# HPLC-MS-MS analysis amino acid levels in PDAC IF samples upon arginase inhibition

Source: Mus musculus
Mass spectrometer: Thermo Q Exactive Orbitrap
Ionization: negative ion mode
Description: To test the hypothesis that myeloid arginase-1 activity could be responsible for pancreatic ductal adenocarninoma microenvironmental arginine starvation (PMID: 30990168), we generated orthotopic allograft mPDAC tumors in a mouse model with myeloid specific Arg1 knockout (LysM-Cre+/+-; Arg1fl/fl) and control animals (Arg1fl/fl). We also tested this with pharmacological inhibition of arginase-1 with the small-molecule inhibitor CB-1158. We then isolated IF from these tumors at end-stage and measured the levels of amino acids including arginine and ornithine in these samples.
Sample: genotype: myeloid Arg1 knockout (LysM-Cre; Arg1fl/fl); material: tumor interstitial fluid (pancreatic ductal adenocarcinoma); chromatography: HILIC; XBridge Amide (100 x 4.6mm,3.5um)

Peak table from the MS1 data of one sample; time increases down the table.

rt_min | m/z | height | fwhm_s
6.24 | 116.294 | 5.7e4 | 6
6.24 | 172.008 | 5.1e4 | 6
6.24 | 181.087 | 5.0e4 | 7
6.24 | 156.005 | 3.9e4 | 26
6.24 | 120.017 | 3.1e4 | 36
6.26 | 369.229 | 6.1e5 | 8
6.26 | 165.019 | 3.0e5 | 10
6.26 | 405.205 | 2.8e5 | 7
6.26 | 193.051 | 2.6e5 | 14
6.26 | 281.176 | 2.6e5 | 8
6.26 | 293.176 | 1.7e5 | 8
6.26 | 216.109 | 1.6e5 | 7
6.26 | 311.186 | 1.6e5 | 11
6.26 | 127.040 | 1.4e5 | 23
6.26 | 271.191 | 1.3e5 | 8
6.26 | 238.085 | 1.1e5 | 6
6.26 | 131.021 | 1.1e5 | 10
6.26 | 271.949 | 1.0e5 | 14
6.26 | 156.998 | 9.1e4 | 13
6.26 | 203.129 | 8.4e4 | 10
6.26 | 214.145 | 8.1e4 | 14
6.26 | 210.056 | 7.4e4 | 10
6.26 | 270.002 | 5.1e4 | 13
6.26 | 201.113 | 4.2e4 | 14
6.29 | 287.088 | 8.4e5 | 7
6.29 | 119.017 | 6.0e5 | 81
6.29 | 179.038 | 5.7e5 | 57
6.29 | 192.067 | 2.7e5 | 11
6.29 | 132.868 | 2.4e5 | 27
6.29 | 206.049 | 1.7e5 | 11
6.29 | 290.063 | 7.3e4 | 7
6.29 | 380.099 | 7.3e4 | 7
6.29 | 136.863 | 7.1e4 | 16
6.29 | 249.186 | 6.7e4 | 8
6.29 | 195.066 | 6.6e4 | 10
6.29 | 141.012 | 6.6e4 | 13
6.29 | 142.015 | 5.9e4 | 46
6.29 | 242.007 | 5.5e4 | 14
6.29 | 177.105 | 5.3e4 | 6
6.29 | 156.984 | 5.2e4 | 16
